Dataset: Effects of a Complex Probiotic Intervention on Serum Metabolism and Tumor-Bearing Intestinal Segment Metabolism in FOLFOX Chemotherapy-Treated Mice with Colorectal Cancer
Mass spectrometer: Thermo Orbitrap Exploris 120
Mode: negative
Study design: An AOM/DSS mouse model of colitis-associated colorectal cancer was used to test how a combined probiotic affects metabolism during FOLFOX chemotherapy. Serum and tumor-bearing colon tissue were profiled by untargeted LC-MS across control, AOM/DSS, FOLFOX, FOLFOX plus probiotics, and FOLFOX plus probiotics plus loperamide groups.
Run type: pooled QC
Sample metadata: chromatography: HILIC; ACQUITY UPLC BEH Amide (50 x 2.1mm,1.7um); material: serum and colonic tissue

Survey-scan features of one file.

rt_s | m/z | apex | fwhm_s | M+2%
30 | 937.525 | 3.3e5 | 5 | -
30 | 271.006 | 3.2e5 | 4 | -
30 | 123.975 | 3.1e5 | 29 | -
30 | 262.983 | 3.1e5 | 4 | -
30 | 485.973 | 2.9e5 | 4 | -
30 | 181.011 | 2.8e5 | 3 | -
30 | 515.194 | 2.8e5 | 3 | -
30 | 515.224 | 2.5e5 | 3 | -
30 | 664.272 | 2.5e5 | 4 | -
30 | 198.933 | 2.3e5 | 4 | -
30 | 204.033 | 7.0e5 | 6 | -
30 | 201.025 | 5.3e5 | 11 | -
30 | 143.991 | 5.0e5 | 6 | -
30 | 501.947 | 4.9e5 | 4 | -
30 | 381.263 | 4.5e5 | 6 | -
30 | 194.990 | 3.6e5 | 4 | -
30 | 385.001 | 3.1e5 | 3 | -
30 | 285.206 | 2.9e5 | 12 | -
30 | 413.162 | 2.5e5 | 5 | -
30 | 312.253 | 2.5e5 | 4 | -
30 | 196.985 | 2.2e5 | 3 | -
30 | 412.196 | 2.0e5 | 4 | -
30 | 201.112 | 1.9e5 | 8 | -
31 | 148.040 | 1.1e6 | 11 | -
31 | 538.082 | 1.0e6 | 3 | -
31 | 296.007 | 9.7e5 | 4 | -
31 | 201.996 | 8.1e5 | 5 | -
31 | 455.315 | 8.1e5 | 6 | -
31 | 175.024 | 7.3e5 | 5 | -
31 | 168.102 | 5.6e5 | 3 | -
31 | 217.002 | 5.3e5 | 9 | -
31 | 159.965 | 2.7e5 | 4 | -
31 | 175.097 | 2.0e5 | 7 | -
32 | 174.055 | 9.2e5 | 4 | -
32 | 109.040 | 8.9e5 | 16 | -
32 | 207.050 | 7.7e5 | 5 | -
32 | 168.999 | 3.0e5 | 3 | -
32 | 147.029 | 2.1e6 | 4 | -
32 | 79.957 | 1.8e6 | 44 | -
32 | 187.133 | 9.5e5 | 5 | -
32 | 497.165 | 7.0e5 | 4 | -
32 | 496.272 | 6.4e5 | 7 | -
32 | 255.087 | 5.9e5 | 4 | -
32 | 111.947 | 5.8e5 | 44 | -
32 | 381.030 | 4.7e5 | 5 | -
33 | 226.995 | 1.0e6 | 4 | -
33 | 315.253 | 8.8e5 | 7 | -
33 | 193.022 | 7.5e5 | 3 | -
33 | 475.199 | 5.4e5 | 6 | -
33 | 249.076 | 3.8e5 | 4 | -
33 | 399.183 | 3.3e5 | 3 | -
33 | 440.227 | 3.1e5 | 6 | -
33 | 142.025 | 3.1e5 | 16 | -
33 | 228.993 | 2.4e5 | 3 | -
33 | 380.045 | 2.0e5 | 4 | -
33 | 358.241 | 1.9e5 | 3 | -
33 | 457.330 | 1.9e5 | 3 | -
33 | 241.046 | 1.5e5 | 4 | -
33 | 224.067 | 1.5e5 | 3 | -
34 | 112.017 | 2.0e6 | 3 | -
34 | 416.228 | 1.7e6 | 3 | -
34 | 379.249 | 1.3e6 | 18 | -
34 | 101.024 | 1.3e6 | 7 | -
34 | 998.593 | 1.2e6 | 4 | -
34 | 241.071 | 9.7e5 | 4 | -
34 | 194.048 | 8.8e5 | 4 | -
34 | 302.062 | 8.4e5 | 3 | -
34 | 962.536 | 5.4e5 | 3 | -
34 | 996.578 | 4.7e5 | 3 | -
34 | 391.211 | 4.3e5 | 5 | -
34 | 982.596 | 3.9e5 | 5 | -
34 | 1022.592 | 3.7e5 | 3 | -
34 | 980.583 | 3.5e5 | 3 | -
34 | 285.035 | 3.2e5 | 3 | -
34 | 209.031 | 2.9e5 | 5 | -
34 | 236.104 | 2.3e5 | 5 | -
34 | 130.059 | 2.2e5 | 16 | -
34 | 187.097 | 1.9e5 | 11 | -
34 | 918.593 | 1.1e6 | 3 | -
34 | 850.594 | 8.4e5 | 4 | -
34 | 145.086 | 7.5e5 | 5 | -
34 | 916.577 | 6.1e5 | 3 | -
34 | 964.553 | 3.3e5 | 7 | -
34 | 827.553 | 3.0e5 | 3 | -
34 | 255.123 | 2.6e5 | 5 | -
34 | 356.100 | 2.0e5 | 5 | -
35 | 824.578 | 2.0e6 | 4 | -
35 | 852.610 | 1.7e6 | 4 | 19
35 | 871.574 | 1.1e6 | 5 | 20
35 | 890.589 | 9.7e5 | 3 | -
35 | 85.837 | 7.4e5 | 4 | -
35 | 848.578 | 6.4e5 | 5 | -
35 | 147.011 | 6.1e5 | 9 | -
35 | 798.540 | 5.4e5 | 3 | -
35 | 96.512 | 5.1e5 | 4 | -
35 | 970.562 | 5.0e5 | 9 | -
35 | 508.302 | 4.8e5 | 4 | -
35 | 936.521 | 4.3e5 | 10 | -
35 | 85.948 | 3.7e5 | 3 | -
35 | 355.248 | 3.5e5 | 6 | -
35 | 490.292 | 3.3e5 | 5 | -
35 | 523.244 | 3.2e5 | 9 | -
35 | 480.276 | 2.7e5 | 13 | -
35 | 978.568 | 2.5e5 | 3 | -
35 | 225.024 | 2.1e5 | 9 | -
35 | 367.211 | 1.9e5 | 25 | -
36 | 82.946 | 1.8e6 | 3 | -
36 | 826.595 | 1.3e6 | 4 | -
36 | 83.170 | 1.3e6 | 3 | -
36 | 736.526 | 1.2e6 | 4 | -
36 | 843.548 | 1.2e6 | 5 | -
36 | 83.058 | 8.2e5 | 3 | -
36 | 450.357 | 8.2e5 | 3 | -
36 | 954.568 | 7.8e5 | 5 | 56
36 | 760.526 | 7.8e5 | 4 | -
36 | 301.103 | 7.4e5 | 3 | -
36 | 180.015 | 6.7e5 | 5 | -
36 | 952.552 | 6.1e5 | 4 | -
36 | 83.282 | 5.9e5 | 3 | -
36 | 83.394 | 5.4e5 | 4 | -
36 | 810.504 | 4.7e5 | 3 | -
36 | 304.077 | 4.6e5 | 4 | -
36 | 963.569 | 4.5e5 | 4 | -
36 | 854.584 | 4.5e5 | 3 | -
36 | 86.061 | 3.0e5 | 3 | -
36 | 83.505 | 3.0e5 | 3 | -
36 | 151.039 | 2.9e5 | 8 | -
36 | 406.192 | 2.6e5 | 5 | -
36 | 785.505 | 2.5e5 | 4 | -
36 | 341.083 | 2.4e5 | 3 | -
36 | 720.494 | 1.6e6 | 5 | -
36 | 778.571 | 1.6e6 | 5 | 17
36 | 937.554 | 1.5e6 | 5 | -
36 | 939.570 | 1.2e6 | 5 | -
36 | 938.542 | 1.1e6 | 5 | -
36 | 80.391 | 8.8e5 | 4 | -
36 | 744.494 | 8.6e5 | 3 | -
36 | 896.525 | 8.6e5 | 5 | -
36 | 928.553 | 8.3e5 | 4 | -
36 | 953.549 | 6.7e5 | 8 | -
36 | 920.524 | 6.7e5 | 3 | -
36 | 93.398 | 6.3e5 | 4 | -
36 | 838.557 | 6.2e5 | 4 | -
36 | 321.090 | 5.9e5 | 5 | -
36 | 202.090 | 5.6e5 | 5 | -
36 | 941.581 | 5.4e5 | 6 | -
36 | 142.060 | 5.4e5 | 4 | -
36 | 922.538 | 5.2e5 | 3 | -
36 | 828.610 | 5.1e5 | 4 | -
36 | 1098.735 | 4.7e5 | 3 | -
36 | 734.509 | 4.4e5 | 3 | -
36 | 896.631 | 4.3e5 | 5 | -
36 | 393.226 | 4.2e5 | 20 | -
36 | 972.575 | 4.0e5 | 5 | -
36 | 132.048 | 3.9e5 | 5 | -
36 | 911.536 | 3.6e5 | 3 | -
36 | 732.495 | 3.6e5 | 4 | -
36 | 537.318 | 3.3e5 | 4 | -
36 | 93.509 | 3.2e5 | 3 | -
36 | 145.050 | 3.0e5 | 3 | -
36 | 87.838 | 3.0e5 | 3 | -
36 | 183.102 | 3.0e5 | 7 | -
36 | 495.307 | 2.8e5 | 4 | -
36 | 979.567 | 2.8e5 | 5 | -
36 | 240.036 | 2.5e5 | 3 | -
36 | 227.128 | 2.5e5 | 13 | -
36 | 87.614 | 2.3e5 | 3 | -
36 | 93.621 | 2.2e5 | 3 | -
36 | 240.058 | 1.8e5 | 7 | -
36 | 260.033 | 1.8e5 | 6 | -
36 | 221.029 | 1.7e5 | 11 | -
36 | 994.564 | 1.7e5 | 5 | -
36 | 448.245 | 1.5e5 | 11 | -
37 | 726.541 | 2.0e6 | 5 | -
37 | 913.554 | 1.8e6 | 6 | -
37 | 786.504 | 1.3e6 | 5 | -
37 | 155.020 | 1.1e6 | 6 | -
37 | 940.555 | 9.6e5 | 7 | -
37 | 493.291 | 8.3e5 | 5 | -
37 | 1074.734 | 8.1e5 | 4 | -
37 | 535.302 | 7.7e5 | 6 | -
37 | 1100.748 | 7.0e5 | 3 | -
37 | 233.117 | 6.8e5 | 5 | -
37 | 334.209 | 6.6e5 | 6 | -
37 | 85.171 | 6.6e5 | 5 | -
37 | 802.597 | 6.4e5 | 5 | -
37 | 912.520 | 5.3e5 | 7 | -
37 | 708.495 | 5.3e5 | 4 | -
37 | 694.479 | 5.2e5 | 3 | -
37 | 84.723 | 5.2e5 | 4 | -
37 | 930.555 | 3.9e5 | 5 | -
37 | 84.947 | 3.3e5 | 4 | -
37 | 718.479 | 3.1e5 | 4 | -
37 | 85.283 | 3.1e5 | 4 | -
37 | 189.112 | 2.8e5 | 6 | -
37 | 974.593 | 2.8e5 | 12 | -
37 | 93.845 | 2.6e5 | 4 | -
37 | 219.174 | 2.5e5 | 35 | -
37 | 84.835 | 2.3e5 | 3 | -
37 | 201.149 | 2.1e5 | 7 | -
38 | 698.510 | 1.8e6 | 5 | -
38 | 804.611 | 1.2e6 | 7 | -
38 | 794.572 | 9.3e5 | 6 | -
38 | 90.955 | 5.1e5 | 6 | -
38 | 760.488 | 4.5e5 | 5 | -
38 | 339.057 | 3.7e5 | 3 | -
38 | 696.494 | 3.5e5 | 5 | -
38 | 830.584 | 3.2e5 | 5 | -
38 | 1118.758 | 3.1e5 | 3 | -
38 | 455.227 | 2.8e5 | 3 | -
38 | 91.066 | 2.5e5 | 5 | -
38 | 800.579 | 2.5e5 | 5 | -
38 | 832.602 | 2.4e5 | 5 | -
38 | 131.993 | 2.1e5 | 23 | -
38 | 823.568 | 1.9e5 | 7 | -
38 | 315.195 | 1.5e6 | 7 | -
38 | 533.287 | 1.5e6 | 5 | -
38 | 736.489 | 1.1e6 | 5 | -
38 | 814.558 | 1.0e6 | 7 | -
38 | 479.277 | 7.6e5 | 12 | -
38 | 957.582 | 7.0e5 | 7 | 28
38 | 179.034 | 6.0e5 | 8 | -
38 | 90.731 | 5.9e5 | 6 | -
38 | 467.276 | 5.8e5 | 4 | -
38 | 75.008 | 5.0e5 | 22 | -
38 | 300.038 | 4.8e5 | 8 | -
38 | 454.225 | 3.4e5 | 4 | -
38 | 520.244 | 3.3e5 | 16 | -
38 | 82.057 | 3.3e5 | 5 | -
38 | 981.580 | 3.0e5 | 7 | -
38 | 90.842 | 2.9e5 | 5 | -
38 | 293.095 | 2.4e5 | 5 | -
38 | 502.292 | 2.3e5 | 9 | -
38 | 189.128 | 2.3e5 | 5 | -
38 | 257.138 | 2.0e5 | 6 | -
38 | 271.205 | 1.9e5 | 5 | -
38 | 395.242 | 1.8e5 | 8 | -
38 | 813.538 | 1.6e5 | 5 | -
39 | 329.232 | 1.6e6 | 7 | -
39 | 387.193 | 6.4e5 | 5 | -
39 | 804.571 | 5.3e5 | 7 | -
39 | 672.495 | 4.8e5 | 6 | -
39 | 916.554 | 3.5e5 | 9 | -
39 | 633.859 | 3.1e5 | 5 | -
39 | 505.255 | 1.8e5 | 5 | -
39 | 114.056 | 1.5e5 | 5 | -
40 | 715.508 | 9.0e5 | 7 | -
40 | 929.550 | 6.9e5 | 8 | -
40 | 256.076 | 5.6e5 | 12 | -
40 | 946.563 | 4.7e5 | 9 | -
40 | 954.540 | 3.6e5 | 5 | -
40 | 392.227 | 3.1e5 | 5 | -
40 | 324.217 | 3.1e5 | 5 | -
40 | 446.238 | 3.1e5 | 4 | -
40 | 209.012 | 2.4e5 | 10 | -
40 | 105.979 | 2.4e5 | 4 | -
40 | 634.865 | 2.1e5 | 5 | -
40 | 542.258 | 2.1e6 | 7 | -
40 | 159.102 | 1.6e6 | 5 | -
40 | 821.561 | 1.1e6 | 11 | -
40 | 383.242 | 9.3e5 | 5 | -
40 | 157.086 | 8.2e5 | 6 | -
40 | 119.036 | 5.5e5 | 3 | -
40 | 776.580 | 4.2e5 | 4 | -
40 | 712.490 | 4.0e5 | 7 | -
40 | 475.199 | 3.9e5 | 4 | -
40 | 263.042 | 2.0e5 | 4 | -
40 | 87.840 | 1.9e5 | 5 | -
40 | 531.296 | 1.8e5 | 5 | -
40 | 179.055 | 1.5e5 | 4 | -
41 | 227.066 | 1.8e6 | 4 | -
41 | 287.087 | 9.3e5 | 4 | -
41 | 290.062 | 7.7e5 | 4 | -
41 | 133.050 | 3.6e5 | 7 | -
41 | 294.045 | 3.1e5 | 8 | -
41 | 103.035 | 2.5e5 | 17 | -
41 | 161.081 | 2.4e5 | 7 | -
41 | 802.553 | 2.0e5 | 3 | -
41 | 381.263 | 1.8e5 | 9 | -
42 | 716.520 | 1.2e6 | 9 | -
42 | 819.548 | 1.1e6 | 11 | -
42 | 494.273 | 9.4e5 | 9 | 23
42 | 525.232 | 8.4e5 | 9 | -
42 | 931.571 | 4.5e5 | 9 | -
42 | 397.258 | 4.3e5 | 12 | -
42 | 795.545 | 3.9e5 | 9 | -
42 | 688.489 | 3.7e5 | 8 | -
42 | 518.273 | 3.3e5 | 8 | -
42 | 239.128 | 3.2e5 | 6 | -
42 | 956.548 | 2.5e5 | 8 | -
42 | 350.144 | 2.3e5 | 5 | -
42 | 280.066 | 2.3e5 | 11 | -
42 | 327.218 | 1.8e5 | 8 | -
42 | 411.273 | 1.8e5 | 3 | -
42 | 920.546 | 1.7e5 | 7 | -
42 | 151.061 | 1.8e6 | 4 | -
42 | 389.268 | 1.6e6 | 4 | -
42 | 764.546 | 9.3e5 | 6 | -
42 | 472.290 | 6.8e5 | 9 | -
42 | 225.112 | 6.7e5 | 5 | -
42 | 933.586 | 4.8e5 | 9 | -
42 | 381.124 | 4.4e5 | 5 | -
42 | 932.590 | 4.4e5 | 11 | -
42 | 948.583 | 4.4e5 | 13 | -
42 | 449.289 | 4.3e5 | 4 | -
42 | 580.311 | 3.1e5 | 3 | -
42 | 322.113 | 3.1e5 | 7 | -
42 | 446.274 | 2.9e5 | 9 | -
42 | 934.561 | 2.9e5 | 8 | -
42 | 287.221 | 2.9e5 | 13 | -
42 | 950.615 | 2.8e5 | 7 | -
42 | 221.130 | 2.2e5 | 7 | -
42 | 474.305 | 2.0e5 | 9 | -
42 | 455.263 | 1.9e5 | 6 | -
42 | 95.952 | 1.8e5 | 21 | -
42 | 256.579 | 1.7e5 | 5 | -
43 | 511.303 | 1.7e6 | 11 | -
43 | 367.098 | 1.4e6 | 5 | -
43 | 205.028 | 1.2e6 | 23 | -
43 | 279.080 | 9.0e5 | 6 | -
43 | 846.576 | 6.6e5 | 5 | -
43 | 793.534 | 5.6e5 | 8 | -
43 | 470.274 | 5.0e5 | 7 | -
43 | 315.082 | 3.7e5 | 3 | -
43 | 921.582 | 2.7e5 | 7 | -
43 | 537.287 | 2.7e5 | 7 | -
43 | 152.986 | 2.6e5 | 6 | -
43 | 191.013 | 2.3e5 | 22 | -
43 | 700.331 | 2.2e5 | 4 | -
43 | 904.556 | 2.1e5 | 9 | -
43 | 473.274 | 2.0e5 | 11 | -
44 | 177.040 | 1.9e6 | 9 | -
44 | 91.055 | 1.1e6 | 5 | -
44 | 543.241 | 7.2e5 | 10 | -
44 | 293.050 | 6.2e5 | 7 | -
44 | 947.598 | 4.6e5 | 9 | -
44 | 112.003 | 4.3e5 | 26 | -
44 | 260.040 | 4.1e5 | 7 | -
44 | 296.991 | 4.1e5 | 11 | -
44 | 905.551 | 3.9e5 | 8 | -
44 | 930.577 | 3.7e5 | 8 | -
44 | 906.536 | 2.9e5 | 10 | -
44 | 148.033 | 2.5e5 | 13 | -
44 | 295.030 | 2.4e5 | 11 | -
44 | 122.981 | 2.3e5 | 16 | -
44 | 544.272 | 2.1e5 | 12 | -
44 | 892.557 | 1.9e5 | 5 | -
44 | 338.053 | 1.7e5 | 5 | -
44 | 354.081 | 1.6e5 | 7 | -
44 | 895.559 | 1.6e5 | 3 | -
44 | 482.259 | 1.6e5 | 11 | -
44 | 295.227 | 1.5e5 | 5 | -
44 | 172.024 | 8.3e5 | 10 | -
44 | 135.045 | 6.1e5 | 7 | -
44 | 433.217 | 5.3e5 | 5 | -
44 | 949.611 | 5.2e5 | 8 | -
44 | 314.017 | 4.8e5 | 11 | -
44 | 701.311 | 3.9e5 | 11 | -
44 | 699.296 | 3.3e5 | 7 | -
44 | 326.087 | 3.2e5 | 6 | -
44 | 495.256 | 3.2e5 | 15 | -
44 | 470.122 | 3.2e5 | 4 | -
44 | 416.191 | 3.0e5 | 3 | -
44 | 320.097 | 2.8e5 | 9 | -
44 | 434.201 | 2.3e5 | 3 | -
44 | 513.201 | 2.2e5 | 8 | -
44 | 380.045 | 1.5e5 | 7 | -
45 | 130.014 | 9.7e5 | 19 | -
45 | 249.062 | 6.5e5 | 5 | -
45 | 162.040 | 5.7e5 | 12 | -
45 | 103.023 | 3.8e5 | 14 | -
45 | 287.006 | 2.5e5 | 9 | -
45 | 363.049 | 2.3e5 | 4 | -
45 | 930.528 | 2.1e5 | 4 | -
45 | 114.935 | 2.1e5 | 23 | -
45 | 120.979 | 1.9e5 | 19 | -
45 | 154.014 | 1.9e5 | 10 | -
45 | 519.258 | 1.8e5 | 6 | -
45 | 657.287 | 1.7e5 | 5 | -
45 | 424.132 | 1.5e5 | 7 | -
45 | 372.059 | 1.5e5 | 4 | -
46 | 85.029 | 1.7e6 | 22 | -
46 | 118.014 | 1.3e6 | 19 | -
46 | 250.056 | 1.1e6 | 16 | -
46 | 145.014 | 1.1e6 | 21 | -
46 | 97.004 | 5.0e5 | 32 | -
46 | 128.035 | 3.8e5 | 23 | -
46 | 471.106 | 3.6e5 | 10 | -
46 | 80.965 | 3.0e5 | 11 | -
46 | 908.546 | 2.3e5 | 9 | -
46 | 923.592 | 2.1e5 | 7 | -
46 | 971.594 | 1.7e5 | 3 | -
46 | 88.004 | 1.1e6 | 24 | -
46 | 211.133 | 5.0e5 | 5 | -
46 | 192.022 | 2.3e5 | 17 | -
46 | 275.040 | 2.2e5 | 14 | -
46 | 235.034 | 1.6e5 | 14 | -
46 | 72.017 | 1.5e5 | 18 | -
47 | 485.277 | 5.4e5 | 16 | -
47 | 674.314 | 4.4e5 | 9 | -
